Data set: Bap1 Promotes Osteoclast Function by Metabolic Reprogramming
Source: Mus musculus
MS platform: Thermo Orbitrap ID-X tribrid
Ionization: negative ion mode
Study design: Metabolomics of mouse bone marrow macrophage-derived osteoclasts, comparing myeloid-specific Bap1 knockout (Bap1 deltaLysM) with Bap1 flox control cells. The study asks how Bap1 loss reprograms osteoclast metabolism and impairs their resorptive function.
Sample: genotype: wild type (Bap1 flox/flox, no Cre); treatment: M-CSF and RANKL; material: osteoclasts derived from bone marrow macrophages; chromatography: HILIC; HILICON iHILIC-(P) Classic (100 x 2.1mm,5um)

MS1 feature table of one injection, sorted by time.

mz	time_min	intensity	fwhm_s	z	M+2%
161.994	6.91	2.0e3	11	-	-
280.104	6.91	1.9e3	7	-	-
219.062	6.91	1.8e3	13	-	-
344.194	6.91	1.6e3	9	-	-
357.947	6.91	1.6e3	7	-	-
229.012	6.94	9.6e3	11	-	-
306.066	6.94	6.9e3	9	-	-
290.089	6.94	5.1e3	9	-	-
152.986	6.94	5.0e3	13	-	-
246.073	6.94	2.4e3	13	-	-
228.063	6.94	2.3e3	7	-	-
112.986	6.97	4.5e4	20	-	-
130.087	6.97	2.9e4	11	-	-
123.902	6.97	2.8e4	15	-	-
99.020	6.97	1.5e4	17	-	-
244.142	6.97	1.1e4	9	-	-
174.957	6.97	9.4e3	49	-	-
324.529	6.97	8.5e3	7	-	-
463.065	6.97	5.3e3	7	-	-
71.014	6.97	3.1e3	20	-	-
467.091	6.97	3.0e3	17	-	-
154.062	6.97	2.0e3	45	-	-
420.022	7.00	1.8e4	9	-	-
344.027	7.00	3.4e3	9	-	-
203.068	7.00	2.7e3	9	-	-
534.468	7.00	2.6e3	9	-	-
246.146	7.00	2.1e3	7	-	-
133.052	7.00	1.8e3	23	-	-
244.059	7.00	1.7e3	28	-	-
216.135	7.03	3.9e4	11	1	-
266.034	7.03	1.3e4	13	-	-
426.022	7.03	7.6e3	11	-	-
236.988	7.03	3.6e3	11	-	-
188.056	7.03	1.6e3	13	-	-
331.174	7.07	1.6e3	24	-	-
124.007	7.10	2.0e4	32	-	-
241.012	7.10	8.8e3	9	-	-
251.041	7.10	8.2e3	11	-	-
110.985	7.10	6.5e3	37	-	-
480.566	7.10	5.1e3	9	-	-
693.937	7.10	5.0e3	9	1	-
431.227	7.10	2.8e3	15	-	-
159.066	7.10	2.8e3	30	-	-
242.151	7.10	2.6e3	9	-	-
475.227	7.10	2.4e3	13	-	-
138.031	7.10	2.4e3	45	-	-
105.019	7.10	2.2e3	13	-	-
130.087	7.13	3.4e4	11	-	-
259.023	7.13	3.1e4	9	1	-
495.101	7.13	1.6e4	9	2	-
260.137	7.13	1.4e4	9	-	-
520.451	7.13	1.1e4	9	2	-
520.201	7.13	9.4e3	9	2	-
430.206	7.13	8.8e3	9	1	-
236.024	7.13	6.6e3	13	-	-
390.200	7.13	4.5e3	13	-	-
337.082	7.13	4.2e3	9	-	-
303.167	7.13	3.5e3	15	-	-
329.731	7.13	2.8e3	8	-	-
145.062	7.13	2.7e3	28	-	-
416.160	7.13	2.1e3	9	-	-
360.141	7.13	1.7e3	13	-	-
128.035	7.16	4.1e4	49	1	-
89.024	7.16	3.8e4	8	-	-
123.902	7.16	2.8e4	15	-	-
189.052	7.16	2.2e4	11	-	-
126.905	7.16	1.3e4	49	-	-
469.545	7.16	9.3e3	9	2	-
299.172	7.16	8.9e3	9	-	-
146.046	7.16	6.1e3	38	-	-
273.157	7.16	4.4e3	11	-	-
261.038	7.16	4.3e3	8	-	-
174.041	7.16	2.7e3	30	-	-
103.999	7.16	2.2e3	77	-	-
257.240	7.16	2.1e3	73	-	-
157.052	7.16	1.9e3	36	-	-
344.193	7.16	1.8e3	9	-	-
287.148	7.16	1.8e3	9	-	-
158.046	7.16	1.7e3	23	-	-
327.179	7.16	1.6e3	9	-	-
232.130	7.19	3.3e4	9	1	-
116.035	7.19	2.3e4	8	-	-
95.980	7.19	1.2e4	37	-	-
160.025	7.19	4.7e3	36	-	-
426.013	7.19	3.9e3	9	-	-
269.212	7.19	3.7e3	86	-	-
259.141	7.19	3.6e3	11	-	-
269.249	7.19	3.4e3	26	-	-
122.907	7.19	2.9e3	32	-	-
260.125	7.19	2.7e3	15	-	-
142.041	7.19	2.4e3	83	-	-
325.045	7.19	1.8e3	8	-	-
651.098	7.19	1.7e3	8	-	-
88.004	7.22	9.2e3	32	-	-
432.210	7.22	3.7e3	8	-	-
266.088	7.22	3.5e3	13	-	-
155.046	7.22	3.0e3	86	-	-
170.997	7.22	2.6e3	32	-	-
214.833	7.22	2.5e3	47	-	-
134.895	7.22	2.2e3	24	-	-
